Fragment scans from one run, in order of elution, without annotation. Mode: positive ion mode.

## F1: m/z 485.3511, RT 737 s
150.976=230|151.075=366|228.232=1000|246.236=366|255.232=583|256.264=548|283.258=645|284.265=337|377.195=393|483.375=423

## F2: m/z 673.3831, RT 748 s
184.070=57|308.295=1000|309.253=43|309.295=123|334.083=110|336.081=54|641.377=65

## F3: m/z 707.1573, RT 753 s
123.117=202|134.981=462|142.935=195|145.101=177|184.073=848|223.084=211|225.042=240|227.043=162|262.258=161|263.233=209|287.007=157|299.065=327|335.267=193|355.064=377|357.067=341|477.223=213|495.266=375|496.258=211|551.321=264|575.505=811|576.515=247|595.474=603|596.465=179|597.485=1000|598.505=164|607.388=285|663.448=267|705.486=171

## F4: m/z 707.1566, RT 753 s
134.982=925|163.144=261|175.144=261|184.070=570|223.063=245|224.066=259|225.061=367|266.995=271|285.004=290|286.012=525|287.017=292|299.062=374|300.059=416|301.061=706|355.070=708|356.074=762|357.069=860|361.037=383|373.095=449|495.256=294|551.328=574|575.503=718|576.501=430|595.474=231|597.487=1000|598.487=282|607.390=498|663.469=264

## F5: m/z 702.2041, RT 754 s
149.044=148|167.053=127|184.074=878|194.999=74|223.064=523|224.064=79|225.043=363|227.037=71|266.995=77|281.052=160|285.009=415|297.082=86|299.061=806|300.062=165|341.017=133|355.068=1000|356.071=463|357.070=254|359.028=721|360.027=240|361.025=110|371.101=364|372.102=128|373.092=78|429.087=208|430.090=78|445.122=91|575.503=98

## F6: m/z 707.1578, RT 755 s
134.980=168|167.052=149|223.062=636|224.061=259|225.058=271|226.049=170|227.041=322|281.050=151|285.008=438|286.009=400|287.003=296|299.061=502|300.064=402|301.060=698|355.069=504|356.071=617|357.066=1000|358.066=250|359.030=288|360.028=185|361.026=571|362.031=138|371.099=157|373.098=258|431.088=271|551.333=164|575.506=214|597.485=245

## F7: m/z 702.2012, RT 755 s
149.045=81|167.054=103|184.072=197|223.063=427|224.064=84|225.042=222|239.094=52|267.000=48|281.052=101|285.010=342|286.010=97|287.009=62|297.082=92|299.062=559|300.064=114|301.059=81|341.017=127|355.069=1000|356.071=303|357.067=163|359.029=499|360.031=149|361.025=90|371.100=155|372.105=54|429.089=168|430.086=86|431.087=44

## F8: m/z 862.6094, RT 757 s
252.269=104|264.268=1000|265.270=209|282.278=187|283.278=49|502.492=64|503.507=49|520.507=409|521.511=121|844.613=85

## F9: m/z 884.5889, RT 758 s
181.077=161|305.984=1000|306.975=199|339.095=156|882.494=262

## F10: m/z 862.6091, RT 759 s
252.266=101|264.268=1000|265.270=205|282.278=158|502.499=99|520.508=333|521.510=94

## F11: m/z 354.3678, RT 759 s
88.076=77|101.056=81|102.091=92|193.083=66|199.102=68|284.295=1000|285.297=243

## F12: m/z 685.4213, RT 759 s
105.069=105|121.100=94|123.117=94|147.122=96|155.173=73|169.026=305|185.040=82|194.999=329|239.232=123|245.223=75|263.240=152|264.267=315|265.267=82|281.153=78|285.008=75|313.276=132|319.264=95|337.260=85|355.069=114|506.492=100|510.481=86|514.463=86|557.298=81|575.501=1000|576.518=367|669.547=83|683.426=75|683.498=115

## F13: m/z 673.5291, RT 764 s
125.095=41|145.101=85|147.116=53|149.133=68|163.147=52|215.180=85|227.143=79|245.153=201|265.250=46|309.256=541|310.260=138|319.244=53|337.252=382|338.256=75|355.263=1000|356.266=226|357.274=61|373.270=61

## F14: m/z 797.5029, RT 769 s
97.024=99|122.122=100|149.135=123|161.135=90|165.085=137|184.073=415|229.073=99|238.259=162|335.251=102|342.276=92|381.328=104|481.278=91|519.289=1000|520.299=214|538.528=295|539.521=137

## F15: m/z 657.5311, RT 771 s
95.084=68|109.102=71|135.118=134|147.115=119|149.132=102|175.114=69|175.149=90|176.150=61|181.123=112|195.140=79|201.165=136|203.176=70|215.176=104|217.196=72|229.191=112|243.211=73|249.180=84|257.223=57|261.185=323|263.207=87|265.248=111|275.203=85|283.264=90|299.267=57|321.262=72|339.269=55|357.278=1000|358.282=472

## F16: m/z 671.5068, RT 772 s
110.101=79|121.093=85|141.126=77|147.118=156|149.130=80|161.130=134|190.117=84|193.083=77|193.122=76|215.179=125|216.181=100|245.154=159|263.240=81|282.283=81|299.255=91|308.263=79|309.219=80|309.256=465|310.264=242|310.312=151|319.243=98|337.253=354|338.253=81|355.262=1000|356.267=217|357.281=101|374.287=99|654.543=146

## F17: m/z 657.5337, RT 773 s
135.117=42|147.115=61|149.132=63|163.147=43|175.146=59|181.122=43|189.162=42|201.164=124|215.178=44|243.212=51|247.168=97|247.243=93|249.183=46|261.184=105|265.254=72|275.200=57|283.260=54|357.279=1000|358.282=233|359.281=47

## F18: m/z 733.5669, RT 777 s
97.064=56|109.100=76|115.075=51|133.097=68|135.116=108|147.115=113|161.129=96|163.151=118|181.124=61|184.073=355|193.044=58|195.092=63|195.144=96|215.180=150|221.160=69|239.118=76|249.188=62|255.111=66|261.180=72|262.191=95|321.262=81|357.277=1000|358.277=206|359.289=225|360.286=62|552.526=51|731.447=94|731.493=58

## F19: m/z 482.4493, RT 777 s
121.100=66|196.210=42|208.201=69|226.217=68|236.239=170|252.271=107|264.221=51|264.268=1000|265.269=138|282.279=96|283.257=49|311.307=41

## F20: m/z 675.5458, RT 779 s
135.115=58|153.130=40|163.147=49|175.143=73|184.071=65|193.122=69|195.134=51|203.179=42|215.181=114|221.153=91|229.189=41|243.208=56|247.171=104|265.258=63|275.197=99|283.266=75|339.267=97|357.278=1000|358.285=196

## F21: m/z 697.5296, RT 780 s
95.084=41|109.098=37|131.085=39|153.093=39|184.070=86|190.903=46|225.072=41|253.101=58|264.267=112|265.275=44|276.195=37|321.241=381|322.246=101|323.257=399|397.273=365|398.274=96|535.305=38|677.499=45|695.430=46|695.520=475|697.538=1000

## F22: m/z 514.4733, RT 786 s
93.065=48|95.081=47|109.100=97|121.060=55|123.115=48|211.227=47|212.237=185|224.235=416|225.240=246|240.270=60|242.248=1000|243.243=85|244.228=60|252.271=111|254.249=58|256.269=194|258.271=58|270.286=64|272.258=245|274.276=51|283.240=53|283.270=117|307.110=57|478.456=172|496.471=568|497.473=226|498.474=50|512.511=87

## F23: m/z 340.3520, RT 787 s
83.084=35|86.059=66|88.061=27|91.051=30|97.102=46|102.091=56|107.084=48|109.098=58|111.082=44|114.088=28|121.097=39|123.114=32|125.097=38|128.107=62|135.116=102|136.117=50|149.129=76|172.170=39|177.162=35|218.867=38|256.272=41|338.349=29|340.357=1000

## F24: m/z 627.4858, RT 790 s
95.086=62|106.048=105|109.101=54|111.116=55|123.042=95|145.056=121|146.065=68|163.073=56|190.898=57|207.977=52|252.232=108|259.165=52|280.225=99|280.258=77|289.949=66|308.263=91|341.362=86|413.979=55|414.982=53|477.986=103|542.013=146|623.035=108|623.934=53|624.034=1000|624.636=62|625.045=221|625.634=69

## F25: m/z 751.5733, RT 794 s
163.146=73|181.120=41|195.139=89|203.175=46|215.179=67|229.199=102|235.170=43|243.214=41|247.167=100|275.206=84|321.272=50|339.270=56|357.278=1000|358.282=280|359.283=156|647.404=91

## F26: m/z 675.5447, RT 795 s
135.114=71|147.116=76|149.129=63|161.134=51|163.147=57|175.146=41|193.123=46|195.136=47|201.164=45|207.140=43|215.180=96|221.151=53|243.209=50|247.170=73|247.240=86|249.182=45|261.185=110|263.198=41|265.255=85|275.197=67|283.263=62|311.274=77|339.267=130|357.278=1000|358.281=270

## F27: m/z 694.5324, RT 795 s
123.038=146|135.115=136|147.117=168|158.078=258|161.134=122|162.138=90|201.162=153|213.169=94|215.177=225|217.195=134|219.171=115|221.118=119|231.171=209|243.176=148|243.207=91|247.160=90|251.135=111|304.187=114|309.136=131|321.122=101|321.258=116|322.244=218|323.252=333|339.267=405|357.280=478|358.281=205|414.300=1000|415.308=325

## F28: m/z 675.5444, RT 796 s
135.116=44|147.117=45|149.131=70|161.132=52|163.147=70|175.148=45|189.163=42|195.137=50|201.162=44|215.178=78|221.153=52|247.169=77|247.242=52|261.186=96|265.252=91|275.201=46|283.260=75|311.272=63|321.259=59|339.268=120|357.278=1000|358.281=249

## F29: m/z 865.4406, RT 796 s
323.255=103|697.440=44|697.540=1000|698.541=517|699.546=90

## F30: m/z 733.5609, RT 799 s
107.085=47|121.101=45|135.116=77|147.115=66|149.131=142|153.090=49|163.148=76|175.145=63|177.160=82|181.124=65|189.167=91|195.136=136|203.177=67|207.137=52|215.177=65|221.151=80|235.172=48|249.185=80|263.202=69|275.198=67|277.217=51|321.256=58|339.269=51|341.288=54|357.279=1000|358.282=317|359.291=316|360.296=133

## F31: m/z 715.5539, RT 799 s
121.099=66|135.116=151|147.114=58|149.130=243|163.146=177|167.103=66|177.162=103|181.123=70|191.178=77|195.139=179|203.181=158|209.155=100|215.179=68|217.199=55|221.152=115|235.173=121|247.167=114|249.186=150|263.199=56|275.200=72|303.231=62|323.265=60|341.280=152|357.277=1000|358.281=265|359.294=553|360.296=114|715.564=94

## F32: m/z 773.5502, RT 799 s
184.080=131|357.279=195|359.219=103|359.291=194|415.277=1000|416.285=175|719.501=82|771.553=132

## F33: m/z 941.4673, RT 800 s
415.277=94|773.458=54|773.569=1000|774.571=584|775.577=130|895.473=99|897.483=44|941.474=43

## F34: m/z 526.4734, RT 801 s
224.236=339|225.242=42|236.237=1000|237.240=188|254.247=76

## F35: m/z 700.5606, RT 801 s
184.074=76|252.270=99|264.268=1000|265.272=203|282.279=142|520.509=71|697.533=67

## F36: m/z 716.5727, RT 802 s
135.115=119|147.115=90|149.131=145|153.129=50|158.083=74|159.116=83|163.146=102|172.092=60|177.164=80|187.149=64|189.163=106|203.177=69|213.163=59|215.179=55|221.161=65|240.160=55|252.158=86|266.171=63|323.273=495|324.274=81|341.283=705|342.286=173|343.290=54|357.280=490|358.281=110|359.293=205|416.315=1000|417.319=365

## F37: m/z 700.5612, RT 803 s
252.270=114|264.269=1000|265.272=177|282.279=158|502.498=44|520.507=68|697.529=51

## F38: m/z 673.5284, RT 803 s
123.117=92|141.125=137|147.117=101|149.132=76|161.130=55|193.120=60|193.159=51|201.163=49|207.138=61|215.181=77|221.156=55|235.168=63|245.227=144|246.231=48|247.168=101|253.249=118|261.183=66|263.237=113|275.201=66|281.250=181|299.257=604|300.261=122|311.274=72|321.258=70|339.268=203|340.265=49|357.278=1000|358.279=175

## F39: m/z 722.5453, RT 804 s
97.103=54|119.049=43|148.996=106|195.097=49|209.073=55|267.285=68|306.259=50|439.213=51|495.259=267|496.270=51|551.328=193|552.325=44|553.335=56|607.395=83|608.396=99|663.442=54|664.464=59|677.438=43|685.432=149|704.520=43|722.549=1000

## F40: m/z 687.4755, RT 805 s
81.065=90|105.071=59|107.967=42|109.100=63|112.996=45|121.095=52|137.060=49|161.125=44|169.030=58|195.004=90|221.223=57|239.235=116|243.213=73|313.274=72|314.280=64|319.265=47|337.258=67|357.282=44|514.464=48|519.275=43|573.471=50|575.505=472|576.515=179|577.511=68|685.358=53|685.435=1000|687.484=80

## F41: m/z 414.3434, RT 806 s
119.083=143|150.064=93|151.074=1000|152.079=144|176.079=54|177.091=86|191.106=293|192.109=173|205.128=54|414.344=59

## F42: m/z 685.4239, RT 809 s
95.083=85|97.094=147|109.099=124|119.084=203|135.115=317|147.106=109|155.069=129|169.026=132|195.002=226|211.094=88|215.175=91|239.237=253|263.232=196|265.252=100|313.273=147|337.278=149|385.185=106|573.469=92|575.455=105|575.501=1000|576.508=385

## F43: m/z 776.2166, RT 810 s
167.061=86|175.138=48|207.033=63|221.082=61|223.064=346|224.065=72|225.041=172|281.053=117|285.013=318|286.013=74|297.081=64|299.060=346|300.064=57|301.057=67|341.017=150|355.069=1000|356.070=359|357.075=167|359.028=392|360.029=103|361.025=94|371.102=268|372.099=88|373.088=81|415.037=71|429.091=222|430.088=50|446.123=53

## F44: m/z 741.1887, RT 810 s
147.065=137|149.042=180|167.054=315|168.054=62|175.134=51|195.098=49|221.083=117|225.043=262|239.094=266|240.098=79|281.053=186|283.044=48|285.009=81|286.005=54|299.060=1000|300.062=154|301.059=101|327.965=46|341.016=158|344.973=215|345.969=69|355.070=174|359.028=488|360.028=236|361.025=83|415.041=198|416.030=81|503.097=48

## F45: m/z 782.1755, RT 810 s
146.983=192|167.052=203|184.072=512|223.060=642|224.060=218|225.050=174|226.039=293|227.039=280|285.010=292|287.017=199|297.078=215|299.063=515|300.062=224|301.061=273|302.062=262|355.070=438|356.072=838|357.069=1000|358.069=438|359.028=357|360.027=173|361.026=251|362.028=161|373.092=159|374.102=261|431.096=169|432.089=240|613.473=158

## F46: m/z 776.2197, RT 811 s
149.045=80|167.055=126|223.063=363|224.063=77|225.045=156|267.000=68|281.052=128|285.011=343|286.009=87|297.082=88|299.061=545|300.061=102|301.061=52|341.019=78|355.069=1000|356.071=346|357.070=204|359.028=396|360.029=144|361.024=63|371.100=257|372.099=57|373.086=83|415.033=43|429.088=179|430.087=85|431.088=57|445.121=57

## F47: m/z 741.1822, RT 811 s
147.064=152|149.044=192|167.056=438|168.056=63|221.082=75|225.042=240|226.041=46|239.095=372|240.094=62|281.052=221|282.050=65|285.011=85|286.010=48|299.061=1000|300.062=226|301.058=99|326.966=56|341.019=149|344.977=212|345.977=78|355.071=141|356.066=66|359.029=536|360.030=124|361.029=94|415.034=216|416.035=93|429.089=53

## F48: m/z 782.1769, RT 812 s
167.054=236|223.065=451|224.064=288|225.058=393|226.059=199|285.012=451|286.009=265|287.012=246|297.082=175|298.077=163|299.062=560|300.060=372|301.058=853|302.057=248|355.067=829|356.070=833|357.067=1000|358.063=780|359.028=250|359.064=311|360.028=548|361.027=467|371.103=186|372.100=254|373.096=225|374.097=191|375.085=229|432.087=298

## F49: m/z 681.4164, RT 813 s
424.172=66|425.148=151|439.195=196|457.178=229|479.235=59|481.212=628|482.211=179|495.263=114|496.268=74|513.238=1000|514.244=247|515.250=104|535.299=274|536.299=123|537.276=580|538.279=195|551.327=143|569.303=737|570.305=427|571.303=67|591.358=239|592.367=81|593.339=163|625.364=451|626.388=185|647.415=160|648.439=61|681.421=141

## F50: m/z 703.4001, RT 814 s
228.146=61|483.231=134|484.233=47|497.276=174|575.507=52|576.502=95|631.315=86|645.366=237|646.377=106|647.348=64|648.335=45|671.383=1000|672.387=372|673.389=109|685.395=104|689.397=100|690.398=45|701.423=64|703.410=722

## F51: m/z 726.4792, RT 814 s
440.211=64|495.265=242|496.270=156|513.241=314|514.251=94|535.311=67|537.270=162|551.323=130|552.331=100|553.333=72|569.297=553|570.297=82|571.302=93|591.352=91|593.341=84|597.483=71|607.355=71|607.393=83|608.379=79|625.368=425|626.374=125|647.416=117|648.433=76|664.448=70|681.419=264|682.439=217|685.435=1000|686.436=840

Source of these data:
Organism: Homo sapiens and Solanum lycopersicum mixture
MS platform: maXis
This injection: material: mixture of human serum (NIST SRM 1950), human fecal extracts and tomato seedling extract; serum percent: 25; extract: 70/30 methanol/water, SPE Oasis HLB
Study: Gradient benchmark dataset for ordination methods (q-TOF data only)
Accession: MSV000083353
